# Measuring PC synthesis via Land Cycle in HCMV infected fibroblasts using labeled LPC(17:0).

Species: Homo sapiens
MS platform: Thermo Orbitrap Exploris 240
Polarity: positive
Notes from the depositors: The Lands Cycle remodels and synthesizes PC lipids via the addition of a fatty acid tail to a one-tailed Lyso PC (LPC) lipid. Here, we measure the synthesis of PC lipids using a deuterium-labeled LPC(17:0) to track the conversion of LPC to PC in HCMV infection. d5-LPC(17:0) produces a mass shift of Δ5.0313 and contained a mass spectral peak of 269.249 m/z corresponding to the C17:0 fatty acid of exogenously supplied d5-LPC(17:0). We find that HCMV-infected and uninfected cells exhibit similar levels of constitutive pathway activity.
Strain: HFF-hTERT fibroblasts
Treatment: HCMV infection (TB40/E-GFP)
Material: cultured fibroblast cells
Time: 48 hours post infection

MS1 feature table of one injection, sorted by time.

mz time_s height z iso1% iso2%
685.4347 447 7.2e5 1 51 -
763.5043 447 3.5e5 - - -
824.5374 447 3.4e5 - - -
1531.0859 447 1.9e5 - - -
660.5922 448 6.3e5 - - -
844.6409 448 6.0e5 - - -
847.6027 448 3.5e5 - - -
1507.0913 448 2.9e5 - - -
1484.1053 449 7.0e5 1 91 -
712.5265 449 6.9e5 - - -
1494.1468 450 7.4e5 1 75 -
794.5057 450 6.9e5 - - -
804.5740 450 6.2e5 - - -
1543.1503 450 6.0e5 1 133 -
1142.7535 450 6.0e5 1 108 -
818.5665 450 5.1e5 - - -
788.5552 451 7.6e5 - - -
829.6786 451 6.1e5 - - -
609.5238 451 5.1e5 - - -
688.5276 451 4.5e5 - - -
795.0680 451 4.4e5 - - -
761.1456 451 3.9e5 - - -
546.5243 452 7.6e5 - - -
1291.8609 452 5.8e5 1 82 -
1162.8560 452 5.8e5 - - -
765.6147 452 5.2e5 - - -
846.5992 452 4.1e5 - - -
1151.8633 452 3.2e5 - - -
1521.1030 452 3.1e5 - - -
868.5467 452 6.8e5 - - -
745.6212 452 6.6e5 - - -
817.5921 452 6.6e5 - - -
821.6449 452 5.2e5 - - -
1542.1453 453 5.6e5 - - -
834.5228 453 4.9e5 - - -
1559.1228 453 3.6e5 - - -
522.5242 454 7.6e5 - - -
1574.1158 454 5.4e5 - - -
1571.1802 455 4.1e5 - - -
844.5351 455 4.0e5 - - -
706.5737 456 7.7e5 1 72 -
731.5775 456 7.2e5 - - -
1558.0809 456 6.8e5 - - -
1577.1319 456 6.2e5 - - -
763.5450 456 5.7e5 - - -
806.5083 456 4.9e5 - - -
771.6359 456 4.8e5 - - -
1574.1998 457 5.4e5 - - -
676.5269 457 5.2e5 - - -
814.5712 457 3.9e5 - - -
792.5643 458 6.7e5 - - -
886.6511 458 6.2e5 - - -
813.5195 458 5.7e5 - - -
624.3380 458 3.5e5 - - -
756.5893 459 4.5e5 - - -
755.5382 459 3.7e5 - - -
731.5407 459 2.7e5 - - -
808.0750 460 4.4e5 - - -
821.5856 460 5.8e5 - - -
848.5550 460 4.3e5 1 76 -
870.5515 460 3.1e5 - - -
830.6373 461 3.4e5 - - -
839.5591 461 2.3e5 - - -
866.5399 462 5.4e5 - - -
1596.1920 462 5.2e5 1 106 -
281.2950 462 4.6e5 - - -
1510.1173 462 4.5e5 - - -
1570.1744 462 4.2e5 - - -
821.0836 462 3.3e5 - - -
819.5930 462 3.1e5 - - -
1488.1350 463 6.4e5 1 61 -
1172.7418 463 5.1e5 - - -
894.5619 463 4.6e5 - - -
770.5063 463 4.0e5 - - -
520.3631 463 3.6e5 - - -
359.2045 463 3.0e5 - - -
235.1691 463 2.0e5 - - -
1151.8127 463 7.3e5 1 70 -
635.4642 463 6.1e5 - - -
778.6141 463 5.2e5 - - -
765.5610 463 5.0e5 - - -
561.5236 463 4.9e5 - - -
1512.1344 463 4.6e5 1 90 -
1201.7781 463 3.7e5 - - -
585.5643 463 3.5e5 - - -
502.3525 463 3.5e5 - - -
479.3193 463 3.3e5 - - -
560.4792 463 3.0e5 - - -
641.5458 463 3.0e5 - - -
526.3161 463 2.4e5 - - -
746.5064 464 7.4e5 1 49 -
338.3416 464 5.8e5 - - -
781.5925 464 4.5e5 - - -
900.5686 464 4.3e5 - - -
789.5446 464 3.7e5 - - -
419.3155 465 2.1e5 - - -
848.6146 466 4.5e5 1 40 -
636.5919 466 3.5e5 - - -
818.5892 467 5.8e5 - - -
584.5610 467 5.8e5 - - -
